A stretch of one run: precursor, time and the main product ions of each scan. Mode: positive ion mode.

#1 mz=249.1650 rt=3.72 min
<pre>
69.0439: 516;
69.0498: 327;
91.0506: 53;
100.1148: 42;
114.0921: 151;
117.0668: 49;
121.0819: 50;
151.1220: 324;
151.1316: 111;
152.0309: 42;
152.1264: 47;
152.1318: 93;
167.1197: 1000;
168.1137: 108;
176.1107: 42
</pre>

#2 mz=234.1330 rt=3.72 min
<pre>
79.0571: 204;
91.0534: 404;
100.0854: 204;
105.0704: 183;
106.0668: 293;
112.0771: 138;
114.0957: 325;
119.0938: 432;
123.0799: 159;
130.0749: 155;
133.1046: 176;
135.0558: 1000;
135.0682: 145;
136.1118: 242;
146.0987: 169;
147.1050: 224;
152.0826: 155;
152.1055: 266;
153.0672: 980;
154.1251: 142;
160.0830: 282;
169.0576: 159;
169.0664: 173;
176.0761: 152;
188.1473: 293;
216.0323: 299;
217.1057: 190;
219.1045: 231
</pre>

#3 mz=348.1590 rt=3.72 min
<pre>
108.0816: 511;
114.0888: 649;
123.0934: 702;
131.0910: 766;
131.1181: 511;
137.0706: 500;
149.0705: 606;
163.0999: 447;
182.1565: 447;
187.0485: 457;
191.0830: 606;
203.1293: 777;
205.1705: 1000;
212.1143: 457;
217.0052: 500;
219.1492: 671;
220.1912: 606;
226.1616: 585;
227.1852: 543;
232.1423: 507;
237.1345: 681;
240.0655: 447;
249.1219: 841;
267.1780: 756;
302.1724: 575;
303.1935: 884;
319.2069: 564;
322.2582: 458
</pre>

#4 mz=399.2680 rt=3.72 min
<pre>
72.0469: 122;
96.0827: 137;
100.1091: 223;
100.1160: 160;
112.1139: 296;
114.0923: 1000;
115.0989: 98;
128.0736: 107;
129.0740: 113;
142.1226: 753;
142.1344: 211;
159.1486: 160;
163.1281: 94;
196.1710: 273;
210.1494: 318;
225.0423: 159;
237.1636: 105;
255.2034: 571;
255.2150: 451;
256.2173: 104;
258.1220: 116;
269.1804: 173;
270.1870: 88;
272.2394: 264;
337.1940: 155;
341.2397: 137;
363.1104: 89;
382.2321: 133
</pre>

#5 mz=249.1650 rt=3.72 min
<pre>
69.0459: 644;
79.0542: 40;
114.0847: 44;
114.0933: 65;
121.0761: 53;
151.1209: 420;
151.1286: 244;
163.1244: 47;
167.1190: 1000;
168.1203: 98
</pre>

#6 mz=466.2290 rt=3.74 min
<pre>
112.1118: 259;
112.1170: 592;
128.0689: 238;
196.1740: 497;
209.1652: 249;
210.1477: 1000;
224.1343: 324;
228.1607: 335;
234.1154: 259;
257.1561: 259;
292.1595: 281;
303.1767: 319;
309.1898: 286;
322.2520: 476;
323.2336: 546;
329.1485: 422;
338.2124: 249;
339.2367: 460;
340.2611: 232;
376.1486: 232;
387.2427: 238;
392.1834: 308;
394.2359: 254;
395.2112: 600;
407.2457: 281;
448.2226: 238;
448.2780: 270;
450.3017: 276
</pre>

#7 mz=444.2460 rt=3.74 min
<pre>
114.0918: 1000;
182.0802: 247;
182.1538: 174;
186.1089: 186;
186.1211: 344;
197.0713: 183;
210.1511: 913;
210.1667: 194;
213.0465: 219;
221.1494: 177;
227.1823: 223;
228.1558: 521;
229.1654: 373;
241.1590: 183;
245.1834: 317;
260.0729: 189;
270.0960: 162;
278.1818: 177;
283.1952: 216;
338.2201: 360;
372.2222: 216;
385.0479: 213;
385.1458: 213;
401.1590: 226;
409.2177: 274;
426.2672: 162;
426.3098: 223;
444.2475: 188
</pre>

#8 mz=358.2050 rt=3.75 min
<pre>
100.0732: 253;
100.0798: 202;
100.1156: 203;
107.0652: 87;
111.0444: 91;
112.1161: 138;
114.0555: 458;
114.0641: 156;
114.0912: 701;
115.0896: 87;
120.0866: 117;
126.0557: 147;
131.1168: 91;
133.0871: 107;
147.1163: 85;
182.1509: 149;
182.1591: 226;
195.1533: 121;
196.1349: 1000;
210.1477: 470;
210.1579: 304;
211.1890: 99;
213.1966: 112;
214.1436: 503;
214.1546: 126;
228.1582: 115;
295.2029: 162;
295.2174: 84
</pre>

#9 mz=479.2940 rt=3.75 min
<pre>
114.0972: 157;
305.1299: 246;
309.1221: 203;
379.2593: 163;
379.2739: 329;
393.2142: 719;
407.2369: 154;
450.2327: 1000
</pre>

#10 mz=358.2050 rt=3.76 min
<pre>
86.0598: 94;
89.0627: 96;
100.0781: 285;
100.1126: 162;
101.0632: 64;
111.0447: 138;
112.0841: 64;
112.1142: 224;
114.0548: 682;
114.0637: 229;
114.0917: 768;
121.0356: 71;
126.0588: 187;
128.0689: 89;
133.0872: 108;
154.0963: 62;
168.1403: 200;
182.1555: 515;
184.1333: 56;
196.1340: 1000;
210.1512: 791;
213.1643: 339;
214.1424: 381;
227.1788: 155;
259.1178: 53;
278.1721: 112;
295.1469: 53;
295.2078: 111
</pre>

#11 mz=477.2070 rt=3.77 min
<pre>
83.0888: 146;
97.0287: 235;
113.1110: 176;
122.0247: 1000;
138.1002: 188;
140.0317: 259;
140.0418: 445;
158.0831: 149;
165.1025: 149;
227.1398: 152;
286.1625: 137;
366.2570: 304;
394.2362: 271;
395.2287: 140;
398.1877: 212;
419.2654: 170;
421.2838: 137;
434.2201: 239;
449.3172: 474;
453.8591: 188;
459.3492: 185
</pre>

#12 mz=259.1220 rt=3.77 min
<pre>
84.0856: 313;
109.0279: 272;
114.0927: 299;
119.0758: 231;
120.0787: 265;
126.0892: 340;
131.0482: 231;
134.0567: 456;
135.1096: 340;
144.1076: 340;
149.1082: 449;
157.0904: 279;
159.0662: 660;
161.0863: 252;
161.1171: 272;
172.1059: 245;
177.0704: 286;
177.1072: 530;
178.0813: 771;
178.0937: 449;
181.1004: 1000;
185.0988: 252;
196.0781: 286;
214.1549: 509;
224.1751: 422;
228.1024: 333;
242.0851: 299;
242.1550: 374
</pre>

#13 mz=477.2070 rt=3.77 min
<pre>
79.0601: 139;
94.0346: 206;
112.1104: 165;
122.0241: 1000;
122.0304: 317;
127.0486: 228;
127.0920: 96;
140.0285: 137;
140.0362: 295;
164.1112: 111;
193.1325: 163;
208.1049: 132;
223.0994: 152;
266.0627: 214;
299.1468: 132;
305.1288: 132;
340.1440: 132;
349.2393: 132;
366.2281: 137;
394.2325: 502;
395.2356: 143;
403.1049: 127;
417.2417: 122;
421.2839: 143;
447.2751: 98;
449.3206: 158;
460.2670: 109;
460.2890: 115
</pre>

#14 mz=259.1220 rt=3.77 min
<pre>
67.0524: 238;
80.0572: 190;
84.0586: 255;
84.0867: 227;
105.0370: 244;
107.0535: 282;
112.1077: 249;
114.0911: 217;
124.0462: 412;
130.0733: 265;
131.0727: 195;
132.9773: 201;
136.9403: 190;
144.0859: 217;
144.1107: 515;
147.0600: 201;
161.0683: 461;
172.1159: 184;
177.0607: 206;
178.0778: 394;
178.0895: 1000;
178.1069: 201;
178.1235: 374;
201.1370: 395;
208.0626: 217;
217.0453: 222;
224.2068: 222;
241.1308: 238
</pre>

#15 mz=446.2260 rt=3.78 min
<pre>
87.0481: 234;
89.0606: 517;
103.0390: 1000;
114.0949: 164;
133.0846: 150;
133.0930: 122;
157.0505: 106;
157.0587: 147;
175.0906: 135;
179.0308: 596;
179.0421: 129;
191.0966: 184;
215.0548: 530;
215.0654: 110;
225.0913: 133;
251.1314: 108;
255.0855: 171;
269.1510: 319;
273.0943: 342;
288.1515: 124;
331.1780: 127;
343.1012: 181;
364.2360: 108;
387.1466: 108;
400.1728: 108;
428.2267: 124;
429.2271: 164;
446.2237: 282
</pre>

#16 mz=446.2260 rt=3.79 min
<pre>
89.0607: 323;
103.0419: 1000;
112.1113: 182;
117.0774: 147;
131.0715: 165;
133.0815: 423;
133.0899: 465;
147.0627: 102;
157.0487: 163;
175.0963: 183;
177.1138: 134;
179.0310: 742;
191.0980: 143;
191.1056: 118;
211.1611: 114;
215.0537: 321;
255.0878: 105;
273.0853: 147;
273.0988: 167;
306.1054: 94;
343.1029: 352;
364.2194: 107;
384.2626: 132;
391.6859: 199;
391.7263: 167;
417.2635: 120;
428.2514: 143;
431.4229: 116
</pre>

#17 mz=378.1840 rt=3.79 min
<pre>
112.1083: 654;
112.1181: 435;
114.0897: 602;
126.0974: 532;
135.0788: 243;
149.0165: 341;
149.0993: 260;
185.0741: 647;
191.1222: 231;
209.1332: 231;
209.1715: 283;
232.1071: 231;
236.1327: 295;
239.1661: 341;
249.1267: 272;
252.0991: 254;
266.1417: 353;
291.1740: 249;
297.1798: 249;
297.7365: 324;
320.1803: 399;
331.1853: 272;
335.1450: 376;
336.1880: 341;
338.2579: 301;
361.2576: 289;
362.2855: 330;
378.1891: 1000
</pre>

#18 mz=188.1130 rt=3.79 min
<pre>
115.0558: 63;
132.0833: 59;
160.1121: 1000;
161.1215: 102;
173.1240: 48
</pre>

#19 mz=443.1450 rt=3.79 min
<pre>
114.0902: 434;
114.0980: 131;
128.0719: 224;
158.0919: 141;
175.1190: 313;
182.0799: 511;
200.0908: 216;
209.1702: 146;
210.1473: 1000;
210.1627: 215;
227.1753: 264;
227.1845: 145;
228.1577: 277;
228.1660: 204;
235.0822: 203;
238.1806: 208;
245.1847: 309;
249.0949: 173;
265.0983: 143;
271.1809: 143;
299.1936: 186;
299.2065: 165;
309.1177: 155;
332.1847: 144;
337.2174: 583;
338.2225: 225;
369.1433: 164;
426.2593: 314
</pre>

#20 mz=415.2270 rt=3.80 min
<pre>
89.0578: 755;
89.0635: 459;
99.0437: 102;
112.1133: 286;
114.0920: 237;
128.1139: 56;
131.0756: 58;
133.0870: 1000;
139.0771: 56;
141.0713: 69;
144.0740: 61;
171.0850: 61;
171.1223: 91;
176.1212: 60;
177.1129: 64;
184.1387: 73;
213.1739: 61;
259.1221: 58;
298.1560: 79;
298.2035: 84;
310.1439: 76;
316.2061: 80;
319.2026: 57;
375.1075: 87;
380.2976: 57;
383.1823: 64;
386.1790: 60;
398.2648: 104
</pre>

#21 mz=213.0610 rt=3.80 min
<pre>
79.0572: 112;
83.0857: 100;
84.9612: 101;
91.0512: 177;
107.0465: 101;
115.0530: 141;
127.0549: 129;
128.0629: 434;
129.0688: 412;
141.0695: 475;
142.0795: 642;
144.0603: 147;
152.0632: 1000;
153.0653: 236;
157.0644: 567;
157.1036: 221;
157.1113: 120;
165.0690: 824;
165.0784: 351;
166.0758: 508;
167.0856: 428;
168.0845: 111;
169.0681: 168;
170.0739: 520;
177.0680: 150;
181.0626: 102;
185.0923: 108;
195.0818: 169
</pre>

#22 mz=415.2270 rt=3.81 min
<pre>
89.0581: 1000;
89.0646: 454;
90.0614: 55;
112.1116: 213;
112.1245: 125;
114.0939: 159;
117.0940: 64;
121.0676: 78;
133.0869: 898;
166.1244: 68;
168.0903: 111;
177.1117: 76;
180.0995: 56;
184.1325: 72;
188.0738: 61;
192.0746: 81;
214.0745: 55;
222.0842: 93;
229.0534: 77;
253.1574: 86;
268.0504: 79;
293.2140: 61;
297.2205: 65;
359.1732: 56;
374.0652: 55;
380.1948: 62;
386.1661: 83;
415.2245: 62
</pre>

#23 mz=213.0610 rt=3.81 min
<pre>
91.0542: 104;
107.0487: 88;
107.0555: 95;
112.1169: 94;
115.0575: 196;
127.0556: 97;
128.0624: 480;
129.0679: 283;
129.0759: 194;
141.0719: 156;
142.0778: 352;
144.0573: 148;
152.0635: 875;
153.0646: 99;
157.0639: 224;
157.0724: 104;
165.0718: 1000;
166.0747: 264;
166.0866: 184;
167.0903: 202;
169.0608: 135;
169.0703: 107;
170.0732: 332;
176.0634: 102;
177.0721: 85;
181.0629: 110;
197.0586: 122;
198.0697: 84
</pre>

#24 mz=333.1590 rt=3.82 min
<pre>
55.0588: 49;
98.0982: 68;
109.0767: 46;
112.1154: 140;
116.0455: 93;
130.0909: 52;
134.0511: 42;
149.1422: 48;
151.1317: 53;
152.0452: 68;
158.9953: 88;
168.0677: 42;
169.0880: 45;
190.0726: 43;
196.1246: 73;
198.1204: 46;
206.1157: 67;
223.1548: 54;
227.1490: 92;
231.1085: 54;
233.1039: 77;
233.1318: 101;
234.1168: 264;
245.1433: 52;
252.0932: 44;
252.1250: 1000;
260.1063: 50;
274.2148: 58
</pre>

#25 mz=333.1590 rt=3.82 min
<pre>
112.1106: 54;
114.0938: 64;
134.0437: 43;
233.1262: 45;
234.1054: 95;
234.1164: 108;
252.1241: 1000;
259.1213: 42
</pre>

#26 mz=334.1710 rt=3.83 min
<pre>
234.1141: 193;
252.1235: 1000;
252.1343: 333;
253.1293: 87;
253.1620: 43
</pre>

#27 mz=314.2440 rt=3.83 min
<pre>
100.1154: 124;
112.1127: 106;
114.0924: 1000;
115.0990: 57;
126.0976: 91;
152.0397: 53;
166.1304: 51;
213.1960: 139
</pre>

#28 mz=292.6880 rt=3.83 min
<pre>
95.0245: 261;
95.0645: 86;
96.0820: 182;
100.1112: 358;
112.0770: 93;
112.1099: 188;
113.0361: 139;
113.1156: 88;
114.0897: 543;
114.1003: 332;
115.0958: 118;
141.1160: 177;
144.0778: 91;
165.1003: 114;
176.0733: 95;
177.1021: 332;
193.0994: 1000;
196.1690: 103;
209.1640: 92;
209.1767: 93;
210.1034: 109;
210.1264: 144;
210.1461: 108;
211.1026: 112;
213.1975: 320;
214.2058: 102;
228.1840: 161;
230.2247: 133
</pre>

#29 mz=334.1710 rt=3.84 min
<pre>
112.1113: 63;
114.0923: 90;
170.0982: 51;
206.1229: 44;
234.1059: 45;
234.1145: 137;
252.1246: 1000;
253.1271: 148
</pre>

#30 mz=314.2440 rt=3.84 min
<pre>
100.1138: 120;
111.0984: 40;
112.1128: 247;
113.1133: 44;
114.0924: 1000;
166.1236: 53;
202.1332: 41;
213.1947: 116;
213.2044: 92;
220.1438: 77;
230.2205: 55;
257.1392: 41
</pre>

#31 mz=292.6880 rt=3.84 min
<pre>
55.0548: 109;
69.0685: 119;
79.0517: 128;
79.0604: 126;
83.0902: 122;
88.0449: 153;
93.0746: 150;
95.0238: 131;
96.0797: 157;
100.1127: 366;
112.1165: 335;
113.0354: 177;
114.0909: 1000;
119.0530: 108;
162.0646: 117;
166.0881: 155;
176.0702: 213;
177.0996: 246;
177.1108: 312;
193.1047: 161;
193.1768: 115;
209.1663: 226;
210.1431: 108;
213.1874: 115;
213.2006: 110;
227.2005: 109;
230.2251: 239;
246.2045: 115
</pre>

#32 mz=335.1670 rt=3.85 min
<pre>
93.0732: 301;
100.0810: 192;
100.1130: 612;
112.1126: 1000;
112.1212: 240;
114.0556: 209;
114.0897: 616;
149.0701: 195;
153.1026: 182;
182.1505: 209;
190.0756: 192;
190.0849: 436;
191.1232: 311;
193.0936: 175;
198.1353: 238;
207.1192: 179;
209.1724: 465;
213.1919: 195;
217.0844: 202;
218.1152: 171;
219.1523: 387;
221.1309: 424;
235.1535: 209;
236.0079: 175;
247.1976: 248;
253.1259: 619;
254.1550: 251;
259.0681: 195
</pre>

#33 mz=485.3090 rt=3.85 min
<pre>
112.1108: 49;
114.0914: 1000;
115.0917: 118;
182.0846: 55;
210.1448: 55;
210.1519: 94;
211.1453: 51;
224.1262: 86;
226.1904: 63;
227.1763: 797;
227.1871: 418;
228.1609: 747;
244.2027: 261;
322.2481: 73;
337.2145: 75;
339.2781: 59;
340.2606: 919;
341.2333: 81;
341.2516: 250;
341.2692: 195;
354.2350: 82;
355.2254: 91;
357.1546: 72;
357.2899: 89;
404.2632: 51;
467.3209: 145;
467.3340: 51;
468.3354: 95
</pre>

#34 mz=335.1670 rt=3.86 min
<pre>
96.0834: 297;
100.1090: 254;
100.1154: 513;
112.1124: 928;
114.0923: 1000;
137.0707: 244;
148.1243: 566;
150.1099: 192;
155.1273: 210;
166.0211: 247;
191.1524: 197;
191.1643: 374;
195.0836: 196;
199.1789: 292;
202.1698: 219;
209.1617: 215;
210.1486: 393;
213.0539: 265;
216.1096: 352;
217.0686: 219;
218.1265: 274;
232.0170: 201;
233.1642: 311;
235.1451: 257;
237.0395: 210;
247.0814: 227;
247.1676: 274;
281.7144: 329
</pre>

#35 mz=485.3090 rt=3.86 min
<pre>
114.0924: 949;
115.0994: 65;
202.0975: 60;
209.1624: 133;
210.1470: 133;
224.1278: 135;
226.1884: 95;
226.1975: 80;
227.1733: 543;
227.1845: 207;
228.1528: 199;
228.1635: 629;
241.1579: 77;
242.1404: 73;
244.2020: 165;
245.2084: 69;
323.2364: 62;
339.2798: 123;
340.2365: 64;
340.2596: 1000;
340.2798: 122;
341.2482: 657;
354.2422: 89;
357.2834: 84;
467.2985: 58;
467.3173: 229;
467.3375: 200;
468.3159: 94
</pre>

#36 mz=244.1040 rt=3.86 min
<pre>
107.0562: 66;
112.1105: 67;
114.0934: 60;
119.0481: 157;
128.0622: 112;
129.0659: 102;
129.0730: 109;
131.0548: 62;
142.0760: 175;
142.0844: 56;
144.0545: 63;
151.0579: 60;
152.0643: 233;
157.0607: 67;
157.0703: 138;
157.0982: 143;
165.0707: 244;
166.0760: 68;
167.0890: 536;
170.0740: 272;
171.0799: 148;
181.0631: 72;
185.0990: 287;
195.0816: 301;
198.0675: 135;
198.0791: 92;
213.0925: 1000;
214.0925: 90
</pre>

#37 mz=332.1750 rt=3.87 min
<pre>
88.0451: 74;
95.0857: 77;
112.0817: 71;
112.1105: 306;
114.0951: 112;
116.0325: 176;
122.0662: 114;
134.0446: 146;
134.0558: 80;
137.0472: 77;
140.1149: 78;
156.1035: 104;
184.1127: 81;
188.0911: 526;
216.0784: 206;
226.1217: 202;
230.1701: 68;
234.1452: 68;
239.1844: 72;
246.0490: 87;
249.1240: 108;
250.0687: 123;
250.1072: 141;
251.1047: 160;
287.0264: 83;
289.1555: 83;
316.1667: 166;
332.1798: 1000
</pre>

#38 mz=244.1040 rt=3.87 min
<pre>
91.0546: 204;
107.0481: 85;
112.1115: 174;
112.1172: 113;
115.0620: 99;
116.0515: 88;
119.0493: 167;
128.0606: 104;
129.0724: 282;
142.0809: 120;
144.0574: 118;
152.0599: 178;
152.0666: 113;
157.0704: 189;
157.0978: 76;
163.0470: 116;
165.0702: 180;
166.0790: 103;
167.0881: 447;
167.0951: 165;
170.0778: 254;
171.0851: 103;
181.0654: 76;
185.0997: 548;
195.0824: 387;
198.0709: 206;
213.0924: 1000;
214.0988: 105
</pre>

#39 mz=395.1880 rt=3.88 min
<pre>
86.0640: 46;
110.0936: 46;
112.1125: 108;
123.0871: 46;
229.0751: 48;
237.1268: 52;
243.0796: 44;
267.1685: 1000;
267.1803: 223;
268.1689: 117;
302.1410: 64;
377.2113: 59
</pre>

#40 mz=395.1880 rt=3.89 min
<pre>
96.0837: 48;
114.0929: 85;
252.1613: 44;
264.1285: 75;
267.1679: 1000;
268.1669: 93;
359.2181: 54;
377.2084: 74
</pre>

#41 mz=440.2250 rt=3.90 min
<pre>
86.0583: 55;
112.1146: 83;
114.0926: 82;
120.0821: 87;
131.0492: 350;
146.0597: 104;
184.1369: 60;
222.1301: 78;
241.0947: 83;
243.1713: 46;
250.1246: 268;
253.1510: 47;
309.1970: 1000;
310.2032: 216;
313.1267: 46;
337.1897: 48;
374.7188: 43;
381.1579: 44;
381.1816: 217;
382.1886: 52
</pre>

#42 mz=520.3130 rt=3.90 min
<pre>
144.1004: 221;
217.2741: 335;
225.1764: 221;
226.1514: 225;
258.1713: 231;
358.2616: 1000;
359.2627: 216;
376.2255: 231;
448.2904: 290;
478.2193: 183;
506.7937: 428
</pre>

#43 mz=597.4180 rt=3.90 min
<pre>
114.0901: 242;
114.0979: 177;
227.1739: 356;
227.1888: 97;
228.1777: 123;
229.1755: 99;
241.1557: 116;
242.1434: 94;
337.2174: 111;
340.2555: 292;
340.2640: 147;
341.2551: 153;
354.2416: 321;
357.2855: 101;
436.3174: 112;
449.3179: 186;
453.3272: 124;
453.3433: 358;
454.3529: 172;
466.3433: 139;
467.3255: 411;
468.3261: 155;
470.3712: 224;
579.4179: 116;
579.4388: 149;
580.3732: 117;
580.4100: 1000;
581.4028: 183
</pre>

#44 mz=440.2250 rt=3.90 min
<pre>
104.0749: 41;
112.1174: 101;
114.0964: 78;
120.0824: 68;
131.0496: 328;
132.0573: 84;
146.0578: 74;
149.0293: 43;
210.1490: 42;
222.1245: 44;
222.1336: 46;
241.0958: 52;
250.1243: 338;
259.1102: 71;
278.1290: 45;
309.1991: 1000;
310.2080: 146;
318.1732: 40;
381.1836: 192;
440.2278: 47
</pre>

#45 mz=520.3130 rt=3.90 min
<pre>
263.1435: 237;
358.2587: 845;
359.2657: 213;
475.2331: 303;
502.3269: 237;
520.3076: 1000
</pre>

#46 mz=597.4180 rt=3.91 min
<pre>
114.0933: 217;
223.1379: 107;
224.1303: 121;
227.1741: 401;
227.1884: 203;
228.1653: 200;
241.1488: 118;
337.2120: 109;
339.2763: 204;
340.2632: 318;
341.2441: 213;
341.2629: 116;
354.2406: 496;
357.2906: 307;
406.7332: 110;
435.3348: 110;
453.3421: 256;
454.3319: 264;
454.3529: 121;
464.0954: 171;
467.3184: 427;
467.3375: 337;
563.3855: 113;
579.4225: 111;
580.2876: 107;
580.3873: 176;
580.4120: 1000;
581.4039: 323
</pre>

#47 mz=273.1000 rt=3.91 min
<pre>
81.0676: 59;
91.0539: 58;
93.0714: 105;
94.0678: 102;
100.0836: 82;
108.0909: 79;
111.0950: 61;
112.1130: 136;
114.0950: 93;
115.0949: 83;
120.0883: 74;
123.0818: 58;
125.0521: 92;
128.0741: 77;
131.0618: 174;
159.1183: 61;
173.0693: 111;
174.0658: 103;
175.0860: 59;
191.0845: 62;
192.0903: 68;
192.1008: 217;
200.1148: 59;
200.1473: 118;
201.1122: 1000;
215.0882: 70;
215.1451: 79;
262.1291: 115
</pre>

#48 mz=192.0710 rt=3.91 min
<pre>
91.0535: 41;
93.0458: 254;
103.0559: 41;
106.0665: 125;
107.0757: 253;
108.0813: 377;
109.0877: 43;
111.0552: 161;
117.0559: 72;
118.0680: 40;
122.0999: 47;
132.0818: 74;
134.0612: 535;
149.0840: 759;
150.0920: 1000;
151.0912: 49;
174.0897: 73;
174.0991: 45;
175.0427: 54;
175.0938: 66
</pre>

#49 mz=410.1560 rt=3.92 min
<pre>
84.0817: 469;
98.0604: 184;
100.1124: 165;
105.0709: 123;
108.0454: 390;
112.1130: 201;
114.0919: 323;
124.0801: 103;
126.0554: 775;
126.0610: 253;
144.0643: 273;
144.1040: 337;
149.0228: 634;
162.0801: 193;
187.0661: 133;
208.1324: 464;
226.1451: 329;
233.1886: 104;
244.1573: 257;
283.1318: 126;
288.1458: 154;
292.0846: 126;
374.1440: 158;
374.1621: 978;
375.1723: 300;
392.1696: 1000;
393.1751: 499;
393.2424: 130
</pre>

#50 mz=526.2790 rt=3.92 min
<pre>
97.0766: 73;
108.0817: 47;
173.1296: 46;
174.1437: 44;
189.0950: 64;
190.1263: 129;
208.1323: 305;
208.1415: 160;
209.1397: 75;
226.1453: 151;
229.1262: 47;
244.1519: 153;
245.1569: 41;
247.1367: 119;
257.0948: 41;
262.1778: 50;
454.2762: 47;
472.2709: 633;
473.2784: 169;
490.2793: 1000;
491.2822: 244;
508.2964: 896;
509.2932: 134
</pre>

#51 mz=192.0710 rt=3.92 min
<pre>
65.9977: 40;
79.0536: 55;
91.0588: 55;
92.0531: 45;
93.0447: 296;
103.0554: 132;
106.0658: 93;
106.0756: 66;
107.0739: 405;
108.0833: 428;
109.0869: 51;
111.0570: 254;
117.0544: 45;
121.0696: 42;
130.0734: 42;
132.0777: 60;
134.0581: 238;
134.0665: 211;
135.0634: 61;
149.0837: 643;
150.0919: 1000;
151.0910: 88;
174.0941: 173;
175.0391: 79
</pre>

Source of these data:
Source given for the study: cover crops
Preparation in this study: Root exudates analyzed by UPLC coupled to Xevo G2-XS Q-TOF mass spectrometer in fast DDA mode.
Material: root exudate
Dataset: CoverCrop RootExudates LCMS/MS DDA
